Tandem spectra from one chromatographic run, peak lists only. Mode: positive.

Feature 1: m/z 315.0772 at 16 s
124.0367 10
132.0644 15
137.1040 11
138.0515 12
154.0098 27
160.0589 15
182.0410 226
183.0442 14
211.0678 16
239.0617 40
257.0724 168
258.0757 12
271.0880 10
315.0773 999

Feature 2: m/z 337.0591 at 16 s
132.0021 577
138.0513 153
146.0180 430
175.0431 272
178.0070 268
203.0751 282
204.0226 694
217.0535 106
221.0489 141
233.0487 210
235.0653 77
261.0451 129
279.0541 707
337.0592 999

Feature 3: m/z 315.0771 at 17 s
132.0649 15
137.1037 11
154.0091 27
156.0249 14
160.0591 10
182.0408 219
183.0443 16
211.0657 9
239.0617 47
253.0772 7
256.0642 12
257.0719 166
258.0764 11
315.0769 999

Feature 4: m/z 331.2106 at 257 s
212.0907 36
227.1184 42
241.0966 51
243.1629 48
250.9172 38
255.1121 249
329.1927 97
331.2093 999

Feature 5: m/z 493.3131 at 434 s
127.0364 15
243.1183 17
381.1864 16
493.3129 999

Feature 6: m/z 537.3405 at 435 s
536.3188 934
537.2516 43
537.3368 999

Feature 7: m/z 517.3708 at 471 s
343.2206 51
345.2418 44
517.3686 999

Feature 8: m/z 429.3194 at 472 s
311.2982 129
427.2124 83
429.3181 999

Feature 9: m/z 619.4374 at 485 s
269.9398 58
331.9540 100
351.9623 89
393.9713 194
413.9774 104
415.9725 99
455.9897 170
457.9875 56
475.9941 244
477.9884 371
540.0049 999
541.0067 77
558.0181 275
619.4365 318

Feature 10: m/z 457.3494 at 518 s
80.9476 115
166.9288 63
457.3506 999

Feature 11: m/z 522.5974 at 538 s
522.5972 999

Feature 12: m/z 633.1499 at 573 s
223.0633 29
225.0627 27
227.0420 26
283.0471 23
285.0114 19
287.0097 31
299.0615 28
301.0596 24
355.0712 28
356.0700 29
357.0667 59
358.0667 23
373.0975 23
633.1510 999

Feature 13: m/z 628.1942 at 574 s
223.0627 516
224.0654 111
225.0415 245
266.9989 133
281.0528 123
285.0080 316
299.0628 318
300.0636 129
341.0175 125
355.0699 999
356.0692 284
357.0677 176
359.0299 253
371.1035 121

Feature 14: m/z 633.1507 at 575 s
184.8896 28
223.0645 50
225.0443 39
281.0567 26
287.0105 26
299.0611 39
301.0612 27
329.1519 29
355.0693 61
356.0668 27
357.0692 100
358.0709 49
631.4501 39
633.1503 999

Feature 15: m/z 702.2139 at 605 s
73.0455 134
223.0645 534
225.0445 192
281.0508 183
285.0086 226
299.0632 466
341.0160 211
355.0709 999
356.0682 381
357.0659 253
359.0284 438
360.0276 132
371.1020 308
429.0868 363

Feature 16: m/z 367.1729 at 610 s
80.9481 238
82.9458 130
88.0766 98
184.8911 98
209.0809 142
237.1110 103
284.2937 999
285.2999 245
286.2975 101

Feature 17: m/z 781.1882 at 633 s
149.0473 28
223.0620 29
281.0511 26
285.0119 23
299.0587 32
301.0611 42
355.0725 63
356.0703 78
357.0742 50
359.0309 30
361.0293 47
371.1026 27
447.1237 24
781.1875 999

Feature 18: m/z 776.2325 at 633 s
223.0645 335
225.0451 133
281.0509 174
285.0090 162
299.0618 271
300.0665 130
355.0698 999
356.0696 327
357.0663 257
359.0301 212
371.1015 390
372.1010 148
429.0890 230
430.0851 121

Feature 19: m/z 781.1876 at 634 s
95.0853 51
123.0432 67
211.0955 52
223.0651 61
281.0490 65
284.8160 58
285.0079 48
299.0616 77
301.0577 61
355.0705 82
357.0680 85
430.0963 65
779.5236 51
781.1860 999

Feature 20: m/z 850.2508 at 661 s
223.0632 183
281.0529 100
285.0097 142
299.0607 329
341.0182 166
355.0696 999
356.0700 273
357.0709 112
359.0278 299
360.0293 97
371.1012 365
372.1030 160
373.0979 92
429.0884 236

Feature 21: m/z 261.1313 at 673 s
76.9326 60
115.9655 66
117.9587 108
192.8746 136
210.8822 56
259.1124 54
261.1299 999

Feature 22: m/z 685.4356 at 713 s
685.4350 999

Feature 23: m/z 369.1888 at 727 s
123.0422 999
165.0528 372
179.0707 339
183.0652 869
197.0772 368
209.0780 689
221.0805 335
223.1018 454
237.1096 793
255.1183 404
295.1551 429
309.1320 411
367.2084 404
369.1880 592

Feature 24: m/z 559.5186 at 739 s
123.0419 160
137.0578 50
177.0909 34
181.0842 65
195.0983 37
209.0813 34
235.1275 37
239.0886 39
255.1212 47
269.0976 33
351.1840 32
557.2788 30
557.4446 54
559.5167 999

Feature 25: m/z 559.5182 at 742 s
123.0418 61
158.9637 29
179.0662 39
181.0855 55
183.0667 29
197.0780 42
209.0804 29
223.0994 30
237.1108 38
255.1211 46
267.1210 34
557.4326 35
557.4772 45
559.5160 999

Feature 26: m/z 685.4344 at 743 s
123.0416 83
137.0611 53
181.0836 86
197.0798 72
267.1250 55
285.1304 48
295.1537 52
325.1595 58
343.1740 42
369.1954 52
397.1838 50
683.3509 54
683.4344 82
685.4342 999

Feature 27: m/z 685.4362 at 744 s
123.0412 67
137.0576 51
169.0464 46
179.0680 56
181.0850 49
197.0786 82
209.0784 77
223.0941 81
237.1062 55
255.1207 78
281.1382 44
293.1359 47
683.6309 60
685.4354 999

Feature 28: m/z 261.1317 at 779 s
119.0859 24
143.0874 24
259.1120 38
261.1312 999

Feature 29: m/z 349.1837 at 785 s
80.9490 82
237.1122 88
291.1184 71
347.1684 212
349.1856 999

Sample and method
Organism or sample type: Homo sapiens
MS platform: maXis
Preparation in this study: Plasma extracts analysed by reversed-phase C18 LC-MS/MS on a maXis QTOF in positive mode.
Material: blood plasma
Method: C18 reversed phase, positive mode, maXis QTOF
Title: ONR - Human-Plasma - QTOF
